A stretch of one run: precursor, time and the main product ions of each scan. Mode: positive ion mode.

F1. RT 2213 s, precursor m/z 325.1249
mz_array = [101.0566, 105.0740, 120.0469, 120.8378, 123.0124, 131.0667, 132.0183, 143.0830, 145.0965, 146.0728, 151.0961, 151.1356, 155.0884, 160.1036, 169.0997, 171.0749, 181.0700, 188.1295, 189.0744, 189.1273, 195.0567, 207.1130, 226.1848, 233.0979, 237.1258, 257.0699, 284.9852, 289.0835]
intensity_array = [27, 20, 84, 20, 45, 34, 26, 24, 56, 23, 100, 22, 50, 19, 57, 23, 33, 51, 49, 18, 25, 24, 18, 19, 28, 66, 24, 22]

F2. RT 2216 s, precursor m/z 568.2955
mz_array = [100.0467, 101.0534, 103.0756, 105.0706, 107.0838, 113.0586, 125.0637, 137.1272, 143.0678, 215.1254, 233.1300, 241.1169, 261.1559, 267.2557, 269.1570, 271.1096, 277.1461, 311.2864, 325.1180, 332.2078, 403.1625, 523.3568]
intensity_array = [100, 12, 3, 3, 7, 3, 3, 3, 6, 3, 3, 2, 3, 3, 3, 3, 2, 4, 2, 2, 2, 2]

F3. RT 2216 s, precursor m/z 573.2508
mz_array = [100.0467, 163.0748, 201.1358, 211.1433, 253.1034, 271.1134, 272.1163, 325.1217, 343.1336, 344.1378, 345.1394, 413.1743, 485.1961, 501.2280, 502.2288, 503.2411, 573.2486]
intensity_array = [1, 1, 1, 1, 2, 5, 1, 2, 34, 7, 1, 1, 2, 17, 4, 1, 100]

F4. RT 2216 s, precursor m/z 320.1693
mz_array = [100.0454, 100.9897, 101.0501, 101.9461, 105.0702, 107.0808, 111.0823, 119.0163, 119.0836, 125.0542, 126.0549, 127.0829, 133.1018, 150.9894, 152.1310, 152.1666, 169.1149, 185.0957, 190.0728, 197.0281, 219.0463, 230.1062, 233.0624, 236.1033, 247.0760, 264.1408, 267.1113, 297.8500]
intensity_array = [100, 8, 29, 8, 28, 4, 4, 13, 28, 20, 6, 5, 10, 11, 12, 4, 4, 9, 6, 4, 11, 11, 8, 11, 4, 4, 5, 4]

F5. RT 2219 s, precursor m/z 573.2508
mz_array = [253.1032, 271.1123, 272.1204, 289.1133, 325.1237, 343.1342, 344.1361, 345.1408, 413.1783, 457.2001, 485.1934, 501.2281, 502.2295, 503.2285, 573.2496]
intensity_array = [2, 5, 1, 1, 2, 33, 6, 1, 1, 1, 2, 14, 4, 1, 100]

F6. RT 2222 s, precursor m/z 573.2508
mz_array = [109.0622, 109.0980, 111.0444, 131.0792, 143.0683, 241.1512, 253.1047, 269.1483, 271.1131, 272.1118, 289.1235, 290.1322, 297.1680, 325.1207, 343.1344, 344.1387, 345.1436, 413.1712, 485.2016, 498.3194, 501.2275, 502.2327, 503.2369, 573.2493]
intensity_array = [1, 1, 1, 1, 1, 1, 2, 1, 6, 1, 1, 1, 1, 3, 28, 6, 1, 1, 2, 1, 11, 4, 1, 100]

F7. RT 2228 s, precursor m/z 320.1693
mz_array = [100.0480, 107.0460, 107.0683, 108.0415, 109.0303, 113.0544, 115.0951, 115.9869, 124.9787, 125.0560, 126.0644, 130.0493, 135.1112, 137.0276, 148.1201, 153.1250, 159.1164, 183.0664, 187.1472, 202.0720, 227.0909, 227.1323, 237.9673, 239.7359, 262.1176, 276.1551, 295.1835, 309.8829]
intensity_array = [100, 8, 8, 46, 14, 13, 10, 14, 12, 13, 29, 11, 10, 23, 32, 11, 8, 12, 12, 8, 18, 8, 8, 7, 14, 12, 10, 7]

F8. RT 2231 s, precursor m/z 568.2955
mz_array = [100.0474, 101.0497, 105.0711, 107.0853, 119.0811, 131.0474, 143.0743, 171.0805, 178.1544, 199.1347, 325.1278]
intensity_array = [100, 14, 3, 2, 3, 3, 2, 2, 2, 3, 2]

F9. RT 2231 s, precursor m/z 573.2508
mz_array = [107.0842, 111.0419, 115.0756, 121.0988, 166.0564, 167.0599, 227.0870, 253.1015, 254.1054, 271.1136, 289.1317, 325.1247, 326.1196, 343.1351, 344.1393, 345.1408, 413.1718, 485.1972, 486.2111, 501.2258, 502.2364, 503.2409, 573.2494]
intensity_array = [1, 1, 1, 1, 1, 1, 1, 2, 1, 5, 1, 2, 1, 33, 5, 1, 1, 2, 1, 13, 4, 1, 100]

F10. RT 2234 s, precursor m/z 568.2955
mz_array = [100.0474, 101.0486, 109.0998, 111.0405, 113.0618, 133.0860, 143.0727, 145.0959, 159.1194, 197.1245, 199.1333, 215.1270, 287.1406, 294.1890, 311.2863]
intensity_array = [100, 9, 2, 3, 2, 9, 6, 3, 2, 2, 4, 2, 2, 2, 2]

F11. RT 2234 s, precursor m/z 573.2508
mz_array = [113.0552, 117.0619, 126.9713, 129.0564, 135.1141, 147.1126, 253.1003, 271.1148, 325.1240, 343.1353, 344.1372, 345.1422, 485.1990, 501.2256, 502.2318, 503.2276, 573.2483]
intensity_array = [1, 1, 1, 1, 1, 1, 1, 4, 2, 30, 5, 2, 2, 13, 5, 1, 100]

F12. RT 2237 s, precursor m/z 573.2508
mz_array = [101.0567, 125.0599, 143.0635, 187.1069, 227.0986, 253.0988, 254.1220, 271.1107, 272.1166, 289.1201, 293.1755, 325.1219, 343.1345, 344.1383, 345.1377, 385.1653, 413.1786, 429.2106, 430.2155, 485.1984, 486.1869, 501.2288, 502.2231, 502.3661, 503.2295, 518.1815, 535.4030, 573.2487]
intensity_array = [1, 1, 1, 1, 1, 2, 1, 5, 1, 1, 1, 3, 27, 7, 1, 1, 1, 1, 1, 2, 1, 16, 5, 1, 1, 1, 1, 100]

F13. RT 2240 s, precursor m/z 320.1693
mz_array = [100.0468, 100.8785, 102.9017, 105.0774, 113.0472, 117.0642, 121.1005, 123.0105, 125.0552, 125.0932, 129.0635, 136.9923, 143.0856, 147.1222, 157.0239, 161.0588, 167.0877, 171.0102, 176.0920, 192.0021, 206.0888, 214.0744, 226.0630, 231.0730, 232.7945, 238.9686, 266.9905, 273.2150]
intensity_array = [100, 3, 9, 5, 5, 13, 4, 4, 18, 3, 15, 9, 7, 10, 11, 8, 6, 4, 4, 4, 4, 5, 9, 7, 4, 4, 20, 5]

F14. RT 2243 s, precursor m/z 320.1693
mz_array = [100.0459, 100.1124, 100.9638, 107.0179, 107.0677, 108.9618, 111.0762, 116.9095, 119.0861, 125.0587, 129.0729, 130.8779, 131.0799, 131.1131, 133.1047, 145.0176, 149.0181, 150.9614, 155.0785, 155.1088, 159.1125, 173.0202, 178.0309, 179.0771, 217.0890, 270.9980, 293.1247, 295.0956]
intensity_array = [100, 6, 5, 14, 10, 14, 9, 8, 5, 21, 7, 4, 18, 6, 9, 13, 5, 5, 7, 4, 15, 6, 11, 6, 10, 5, 10, 6]

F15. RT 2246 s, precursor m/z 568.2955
mz_array = [100.0475, 100.1119, 101.0496, 109.1015, 117.0546, 133.0877, 143.0700, 147.1118, 155.0031, 159.0816, 187.1042, 199.1305, 209.1172, 215.1246, 287.1394, 325.1217, 525.3669]
intensity_array = [100, 2, 13, 3, 2, 11, 7, 2, 2, 3, 4, 6, 2, 2, 2, 2, 2]

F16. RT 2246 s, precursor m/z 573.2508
mz_array = [107.0831, 111.1149, 187.1084, 198.9541, 253.1037, 271.1126, 325.1267, 343.1361, 344.1396, 429.2012, 485.1985, 501.2284, 502.2311, 503.2275, 573.2499]
intensity_array = [1, 1, 1, 1, 2, 4, 2, 34, 5, 1, 2, 14, 5, 1, 100]

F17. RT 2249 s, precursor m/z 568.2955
mz_array = [100.0481, 100.1072, 101.0507, 107.0785, 121.0234, 121.0990, 123.1175, 133.0997, 143.0713, 145.0980, 151.0280, 167.1083, 177.0867, 209.0912, 233.1280, 275.1753, 287.1416, 293.1925, 325.1175]
intensity_array = [100, 2, 4, 2, 2, 2, 3, 4, 3, 3, 2, 2, 2, 2, 3, 2, 4, 3, 4]

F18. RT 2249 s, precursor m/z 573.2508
mz_array = [107.0511, 109.0993, 123.0787, 181.0615, 184.0684, 197.0779, 239.0850, 241.1456, 253.1041, 271.1137, 325.1270, 343.1352, 344.1355, 345.1360, 485.2018, 501.2310, 502.2291, 503.2337, 517.2057, 573.2498]
intensity_array = [1, 1, 1, 1, 1, 1, 1, 1, 3, 5, 2, 34, 4, 2, 1, 15, 3, 1, 1, 100]

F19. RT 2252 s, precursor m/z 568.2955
mz_array = [100.0475, 101.0477, 121.0987, 124.9969, 139.0709, 143.0697, 199.1329, 215.1285, 249.1601, 287.1383, 320.1829]
intensity_array = [100, 14, 4, 3, 3, 8, 5, 2, 2, 2, 3]

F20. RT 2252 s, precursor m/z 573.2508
mz_array = [104.1002, 111.0417, 123.0393, 131.0812, 229.1100, 253.1099, 271.1176, 289.1320, 325.1200, 343.1349, 344.1363, 345.1377, 485.1980, 501.2289, 502.2307, 503.2403, 535.4116, 573.2490]
intensity_array = [1, 1, 1, 1, 1, 1, 4, 1, 3, 33, 6, 1, 3, 13, 4, 1, 1, 100]

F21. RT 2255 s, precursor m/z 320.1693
mz_array = [100.0471, 100.9882, 104.0165, 119.0833, 120.9667, 121.0369, 123.0132, 125.0583, 125.9302, 127.0328, 129.0687, 130.8852, 131.0865, 135.0333, 149.0196, 151.0021, 151.0442, 157.1108, 159.9059, 163.0756, 174.0614, 184.0587, 184.1055, 199.1517, 271.1365, 277.1453, 290.1564, 305.0678]
intensity_array = [100, 7, 6, 5, 5, 5, 24, 25, 5, 20, 7, 8, 10, 5, 45, 10, 9, 5, 8, 11, 8, 6, 5, 6, 6, 5, 5, 7]

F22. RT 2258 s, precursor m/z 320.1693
mz_array = [100.0482, 101.0445, 101.9476, 105.0720, 107.0843, 111.0106, 118.9139, 120.9522, 125.0632, 140.9155, 147.0097, 147.0388, 147.1222, 148.0035, 149.0213, 157.0991, 162.8962, 162.9181, 175.9631, 184.0569, 187.9969, 199.0279, 201.0076, 220.0839, 223.9711, 291.0505, 303.0223, 308.2401]
intensity_array = [100, 52, 33, 28, 87, 10, 26, 33, 71, 14, 27, 21, 18, 13, 33, 14, 19, 14, 13, 16, 12, 15, 30, 20, 38, 15, 19, 10]

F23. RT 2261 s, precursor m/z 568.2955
mz_array = [100.0478, 100.1362, 101.0472, 109.0954, 131.0845, 133.0982, 143.0682, 147.0752, 153.0513, 162.9452, 173.1254, 217.1036, 219.1327, 227.1350, 287.1392]
intensity_array = [100, 2, 16, 3, 3, 3, 2, 2, 2, 2, 2, 2, 2, 3, 2]

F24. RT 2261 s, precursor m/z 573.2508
mz_array = [100.0439, 107.0785, 111.0432, 125.0625, 135.1097, 143.1081, 159.1138, 174.9337, 192.9468, 201.1364, 227.1350, 239.0785, 253.1044, 254.1116, 271.1125, 271.2064, 272.1125, 291.1262, 325.1227, 343.1346, 344.1360, 393.1783, 398.1731, 485.1973, 486.1964, 501.2264, 502.2292, 573.2508]
intensity_array = [1, 1, 1, 1, 1, 1, 3, 1, 1, 1, 1, 1, 2, 1, 7, 1, 2, 1, 5, 28, 5, 1, 1, 2, 1, 14, 7, 100]

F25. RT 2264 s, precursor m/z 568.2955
mz_array = [100.0017, 100.0473, 101.0505, 125.0566, 139.0099, 143.0715, 153.0533, 175.0863, 194.0963, 199.1301, 202.0973, 271.1183, 285.1376, 299.0539]
intensity_array = [2, 100, 6, 2, 2, 3, 2, 2, 2, 3, 3, 3, 2, 2]

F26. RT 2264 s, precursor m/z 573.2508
mz_array = [107.0433, 107.0839, 137.1285, 172.1173, 174.9310, 186.0539, 190.0842, 192.9519, 193.0894, 239.0909, 241.1492, 253.1044, 271.1136, 315.1396, 325.1226, 329.1504, 333.1257, 343.1362, 344.1397, 345.1404, 435.2581, 485.1942, 486.1986, 501.2254, 502.2262, 503.2321, 535.4100, 573.2499]
intensity_array = [2, 1, 1, 1, 1, 1, 1, 1, 1, 1, 1, 1, 3, 1, 4, 1, 1, 39, 5, 2, 1, 2, 1, 16, 5, 2, 1, 100]

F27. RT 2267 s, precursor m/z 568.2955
mz_array = [100.0470, 101.0512, 129.0504, 133.0904, 139.0710, 143.0673, 214.9308, 221.0432, 243.1451, 287.1463, 359.1671]
intensity_array = [100, 9, 3, 6, 3, 4, 3, 2, 2, 4, 2]

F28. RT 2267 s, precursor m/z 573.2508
mz_array = [115.0743, 119.0843, 126.9702, 127.0829, 165.0905, 187.1215, 239.0927, 253.1029, 257.1613, 271.1180, 272.1078, 275.1371, 289.1147, 292.2039, 295.1696, 299.1086, 310.1954, 325.1282, 343.1346, 344.1337, 347.0598, 383.1888, 415.0732, 471.2718, 501.2300, 502.2315, 535.4192, 573.2484]
intensity_array = [1, 1, 1, 1, 2, 1, 2, 2, 2, 3, 2, 2, 1, 2, 3, 1, 2, 2, 40, 5, 2, 2, 3, 1, 12, 5, 2, 100]

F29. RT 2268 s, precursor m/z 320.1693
mz_array = [100.0474, 109.1102, 114.0962, 117.0684, 121.1021, 122.0314, 123.0027, 124.9875, 125.0642, 128.9480, 132.8831, 140.9148, 141.9210, 143.0428, 148.9402, 149.0168, 153.0164, 158.0963, 162.9006, 162.9446, 182.9237, 202.0714, 209.0058, 213.1159, 234.1097, 240.9709, 273.0888, 283.1267]
intensity_array = [100, 7, 8, 13, 13, 10, 16, 18, 13, 11, 19, 10, 21, 17, 9, 41, 9, 12, 10, 17, 14, 6, 14, 9, 13, 14, 13, 11]

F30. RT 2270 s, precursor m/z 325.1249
mz_array = [104.1050, 109.0623, 114.9158, 114.9539, 115.0717, 118.9194, 119.0899, 120.9934, 130.8831, 135.0760, 135.1210, 137.0282, 139.0367, 144.0656, 145.1000, 149.0586, 151.0778, 163.1100, 170.9442, 171.0791, 174.9253, 176.0608, 180.0913, 186.0617, 208.0883, 222.0990, 223.9820, 227.1985]
intensity_array = [65, 45, 40, 23, 20, 19, 22, 52, 20, 38, 24, 33, 22, 30, 100, 30, 49, 44, 38, 90, 26, 29, 55, 33, 38, 17, 46, 29]

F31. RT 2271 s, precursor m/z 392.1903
mz_array = [100.0431, 107.0877, 118.9186, 119.0332, 133.0248, 133.0790, 136.9314, 147.1115, 149.0253, 150.0214, 162.9413, 165.9603, 171.1072, 175.1145, 188.9068, 189.0731, 197.0780, 214.8761, 224.9079, 230.9025, 234.1022, 241.0886, 243.0011, 251.1864, 251.8686, 258.8555, 295.1874, 337.1066]
intensity_array = [90, 30, 24, 19, 25, 20, 24, 20, 100, 22, 27, 40, 18, 28, 26, 17, 17, 17, 20, 18, 21, 18, 25, 31, 49, 15, 20, 16]

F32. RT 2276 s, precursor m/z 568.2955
mz_array = [100.0467, 101.0456, 104.1091, 118.0545, 134.1026, 155.0323, 162.9406, 163.0126, 172.0659, 207.0964, 287.1447]
intensity_array = [100, 10, 6, 3, 2, 3, 4, 2, 3, 3, 3]

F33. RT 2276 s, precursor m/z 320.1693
mz_array = [100.0452, 101.0601, 107.0472, 109.0647, 110.9699, 115.0311, 121.0274, 121.0636, 124.9153, 125.0571, 126.0682, 129.0504, 130.8839, 139.0016, 140.9084, 142.0820, 142.9963, 149.0211, 153.0709, 167.0762, 176.8634, 183.0636, 184.9098, 189.8854, 199.1053, 219.0623, 222.9857, 237.0211]
intensity_array = [100, 15, 19, 19, 8, 15, 21, 19, 7, 78, 17, 16, 10, 14, 28, 13, 13, 40, 12, 35, 27, 20, 28, 14, 18, 19, 10, 13]

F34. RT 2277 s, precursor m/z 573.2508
mz_array = [101.0468, 105.0474, 114.0616, 121.1058, 134.9904, 135.1129, 160.9808, 174.9288, 185.0736, 186.9141, 195.1157, 209.0848, 239.0922, 243.0546, 253.1032, 271.1079, 319.0613, 321.2140, 324.1909, 329.1452, 340.8746, 343.1358, 344.1304, 389.2082, 485.2122, 501.2254, 502.2368, 573.2479]
intensity_array = [2, 2, 4, 2, 2, 2, 4, 4, 2, 2, 2, 2, 3, 2, 6, 8, 3, 2, 2, 3, 2, 28, 4, 2, 3, 14, 6, 100]

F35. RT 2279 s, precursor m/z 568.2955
mz_array = [100.0479, 100.1162, 100.9424, 101.0484, 104.1055, 126.0516, 143.0638, 147.1082, 151.0730, 173.1285, 220.8706, 226.1288, 236.9099, 241.1023, 243.1610, 253.1640, 265.1273, 321.2035, 432.1835, 481.1696]
intensity_array = [100, 3, 2, 14, 2, 3, 3, 5, 4, 2, 3, 2, 2, 3, 3, 2, 2, 3, 2, 3]

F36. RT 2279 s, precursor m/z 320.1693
mz_array = [100.0474, 100.1231, 101.0560, 101.9506, 105.0591, 105.9598, 107.0825, 109.1071, 118.9102, 119.0808, 123.0107, 125.0605, 145.0159, 147.1025, 148.9481, 149.0363, 149.9264, 152.0614, 160.0812, 160.9899, 171.0593, 171.0944, 174.9787, 188.9067, 202.9099, 212.9799, 216.0118, 265.9885]
intensity_array = [100, 7, 17, 11, 8, 14, 32, 4, 22, 8, 31, 39, 20, 8, 10, 17, 6, 13, 4, 13, 13, 5, 9, 9, 21, 5, 11, 6]

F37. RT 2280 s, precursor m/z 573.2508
mz_array = [104.9998, 111.0434, 117.0323, 139.0299, 165.0827, 174.9328, 178.8810, 205.9612, 213.1296, 223.0982, 223.1383, 237.1368, 239.0885, 261.0814, 267.0908, 271.1121, 280.1734, 299.0674, 325.1215, 341.1177, 343.1322, 344.1400, 429.2073, 453.1908, 486.1872, 501.2281, 502.2247, 573.2502]
intensity_array = [3, 3, 3, 2, 2, 4, 2, 2, 2, 3, 2, 2, 3, 2, 2, 3, 2, 2, 5, 4, 25, 4, 3, 2, 2, 15, 2, 100]

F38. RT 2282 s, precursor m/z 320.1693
mz_array = [100.0474, 101.0470, 108.9694, 110.9727, 116.0684, 125.0584, 126.0909, 140.9114, 145.0647, 147.0824, 153.0512, 156.8752, 161.8745, 164.9221, 165.0648, 172.9220, 193.0029, 193.0347, 202.8217, 202.9104, 205.1068, 206.1035, 215.0448, 215.0881, 220.9213, 220.9561, 258.7584, 271.7429]
intensity_array = [100, 19, 2, 5, 7, 21, 8, 16, 5, 4, 4, 6, 6, 15, 5, 5, 3, 2, 5, 4, 2, 8, 8, 2, 3, 2, 3, 12]

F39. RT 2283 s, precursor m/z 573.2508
mz_array = [113.0618, 115.0707, 137.0623, 138.0299, 143.1159, 151.1434, 174.9306, 195.0722, 207.1082, 219.0236, 223.1138, 240.0999, 253.1833, 264.1047, 271.1157, 273.0300, 278.9436, 280.2386, 325.1229, 343.1356, 344.0709, 344.1412, 400.1016, 413.1818, 457.1996, 501.2311, 502.2243, 573.2474]
intensity_array = [3, 3, 12, 3, 4, 2, 2, 2, 2, 2, 2, 2, 2, 2, 7, 1, 2, 2, 5, 27, 2, 5, 2, 2, 4, 24, 2, 100]

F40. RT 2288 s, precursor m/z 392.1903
mz_array = [100.0446, 100.0742, 101.0587, 101.9530, 109.0306, 113.0510, 121.0631, 123.0516, 149.0217, 150.0267, 153.0486, 159.1049, 160.9167, 163.1425, 169.0763, 170.8559, 174.1388, 182.9301, 204.7891, 207.1120, 242.8865, 244.1300, 246.8773, 260.8618, 274.8358, 279.1145, 282.8687, 307.8143]
intensity_array = [100, 23, 11, 21, 14, 29, 54, 12, 49, 34, 20, 22, 19, 23, 43, 13, 16, 18, 29, 10, 15, 13, 23, 11, 22, 16, 15, 23]

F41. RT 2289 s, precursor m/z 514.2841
mz_array = [100.0478, 106.0754, 108.0877, 117.0535, 128.1676, 133.0872, 141.1192, 173.1481, 174.9293, 175.8657, 179.1382, 183.1209, 185.0460, 187.0662, 199.2124, 204.1148, 204.9194, 211.0733, 213.9096, 232.8723, 266.1200, 267.1817, 272.1979, 281.1393, 300.0192, 302.0832, 320.2980, 357.0846]
intensity_array = [32, 38, 20, 16, 21, 100, 17, 15, 19, 16, 25, 13, 12, 18, 10, 11, 20, 15, 43, 14, 9, 32, 18, 23, 11, 20, 15, 16]

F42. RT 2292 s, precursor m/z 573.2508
mz_array = [107.0890, 110.9713, 119.0851, 137.0602, 160.9843, 180.8961, 222.0668, 235.1056, 239.0891, 240.0559, 241.0920, 245.0729, 251.1013, 253.1101, 271.1071, 291.1407, 315.7980, 343.1283, 344.1353, 362.7771, 377.7618, 418.3498, 427.0940, 429.1904, 491.2150, 501.2327, 502.2291, 573.2481]
intensity_array = [3, 9, 3, 4, 3, 4, 3, 4, 7, 3, 4, 5, 3, 6, 6, 3, 4, 34, 8, 4, 4, 5, 3, 4, 3, 8, 7, 100]

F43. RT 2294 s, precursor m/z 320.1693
mz_array = [100.0460, 101.0437, 105.1037, 106.0714, 106.1138, 111.0447, 112.9886, 119.0839, 122.9461, 125.0576, 130.8778, 133.0659, 143.0306, 143.0812, 145.0954, 159.9183, 168.9034, 183.0122, 185.0930, 196.8705, 200.1376, 202.9066, 204.8763, 210.0652, 215.8454, 220.1148, 230.1365, 262.8938]
intensity_array = [63, 31, 6, 10, 7, 10, 25, 61, 6, 100, 16, 9, 25, 6, 37, 8, 6, 34, 12, 40, 7, 54, 7, 5, 16, 22, 5, 7]

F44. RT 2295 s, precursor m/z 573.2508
mz_array = [136.9169, 146.1059, 163.0751, 178.0653, 199.0898, 201.9740, 207.1653, 209.1292, 209.1716, 224.9240, 234.8652, 237.8966, 239.0897, 253.1122, 254.0955, 292.2066, 323.2029, 325.8172, 337.2415, 343.1364, 344.1405, 428.1428, 501.2331, 501.5196, 503.2113, 539.8693, 561.3576, 573.2546]
intensity_array = [4, 4, 4, 9, 9, 7, 8, 14, 5, 5, 6, 3, 5, 5, 6, 4, 4, 4, 13, 33, 17, 9, 12, 4, 5, 10, 9, 100]

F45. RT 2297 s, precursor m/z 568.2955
mz_array = [100.0479, 100.1008, 100.1344, 101.0498, 111.0459, 123.0827, 125.0557, 143.0676, 143.1003, 175.8974, 183.1171, 204.9004, 233.0693, 257.2326, 266.1608, 269.2287, 277.1870, 311.2731, 314.7903, 314.8432, 318.1296, 325.8267, 342.7927, 361.8284, 363.7791, 390.8393, 400.2756, 456.9301]
intensity_array = [100, 3, 3, 29, 3, 19, 3, 7, 3, 4, 5, 2, 4, 2, 6, 3, 5, 5, 4, 3, 3, 7, 3, 3, 3, 3, 8, 5]

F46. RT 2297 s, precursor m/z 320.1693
mz_array = [100.0453, 100.1019, 100.9036, 100.9529, 101.0488, 105.0735, 106.0566, 113.0521, 117.9680, 118.9412, 123.0132, 125.0513, 128.9373, 140.9074, 152.9501, 156.9102, 159.1075, 159.1338, 194.9544, 194.9882, 202.9037, 204.9141, 252.8603, 256.8401, 270.1223, 283.2447, 287.8288, 305.1847]
intensity_array = [100, 18, 9, 13, 8, 5, 4, 20, 4, 8, 28, 11, 4, 6, 6, 3, 10, 6, 10, 8, 24, 13, 4, 9, 4, 11, 6, 5]

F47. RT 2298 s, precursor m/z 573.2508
mz_array = [102.0493, 109.9609, 116.9624, 131.9841, 184.0821, 191.1638, 209.0973, 220.9212, 238.9349, 253.0963, 264.8539, 289.1072, 295.1349, 324.7711, 336.2515, 343.1351, 344.1270, 349.3131, 367.2534, 414.1611, 428.1485, 429.4221, 431.3223, 434.7120, 448.6756, 501.2122, 557.3348, 573.2561]
intensity_array = [6, 24, 8, 7, 19, 3, 10, 11, 13, 14, 17, 4, 10, 3, 12, 23, 25, 3, 7, 3, 3, 3, 3, 6, 5, 16, 3, 100]

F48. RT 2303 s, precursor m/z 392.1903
mz_array = [100.0462, 102.9434, 108.0472, 112.0786, 147.8624, 157.8808, 167.0735, 186.8984, 188.8764, 191.9466, 209.1284, 210.9376, 214.9822, 218.9153, 220.8814, 220.9139, 238.8813, 244.7693, 256.8232, 270.7910, 274.8357, 282.8982, 286.3246, 286.7958, 288.8980, 292.8446, 333.0033, 375.7361]
intensity_array = [100, 22, 6, 31, 10, 37, 16, 9, 14, 5, 11, 18, 39, 14, 24, 14, 20, 14, 16, 9, 26, 18, 6, 6, 9, 24, 6, 24]

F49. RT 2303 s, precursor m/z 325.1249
mz_array = [105.8858, 121.0995, 128.8671, 134.9635, 134.9854, 141.0210, 156.8594, 176.8816, 176.9514, 178.9026, 180.8953, 184.8763, 192.8686, 192.9173, 194.8815, 202.9072, 204.9128, 206.0265, 207.7634, 208.9379, 209.0040, 209.8770, 220.9193, 232.8770, 251.1028, 259.8710, 261.0481, 265.8490]
intensity_array = [4, 10, 12, 5, 7, 6, 5, 52, 6, 19, 21, 26, 9, 3, 6, 100, 5, 24, 4, 17, 4, 10, 4, 14, 20, 7, 11, 4]

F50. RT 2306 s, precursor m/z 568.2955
mz_array = [100.0454, 100.1082, 101.0471, 101.1404, 112.0493, 112.0711, 127.0684, 178.1108, 192.9438, 198.8842, 208.0746, 214.9545, 214.9790, 223.2832, 247.1407, 264.9284, 264.9612, 280.0949, 310.2120, 313.8285, 371.7404, 399.0899, 399.1617, 419.1480, 434.7679, 434.8247, 453.2882, 468.8076]
intensity_array = [100, 5, 2, 3, 7, 3, 11, 5, 5, 5, 4, 3, 2, 4, 16, 4, 3, 5, 2, 5, 6, 5, 2, 2, 4, 3, 2, 5]

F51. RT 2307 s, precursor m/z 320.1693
mz_array = [100.0475, 100.9200, 114.0913, 116.9191, 131.0828, 143.0307, 148.8349, 149.0271, 150.9606, 158.9150, 162.8283, 162.8961, 171.0700, 171.1083, 182.9295, 184.0392, 184.0896, 184.8889, 202.9080, 203.0026, 203.2590, 204.2259, 210.1233, 229.2348, 232.2173, 307.2232]
intensity_array = [100, 61, 6, 26, 23, 34, 6, 11, 9, 32, 21, 17, 78, 12, 17, 8, 6, 37, 84, 9, 11, 7, 6, 7, 9, 7]

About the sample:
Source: Homo sapiens
MS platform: 6530 QTOF
Time: 0 h
Data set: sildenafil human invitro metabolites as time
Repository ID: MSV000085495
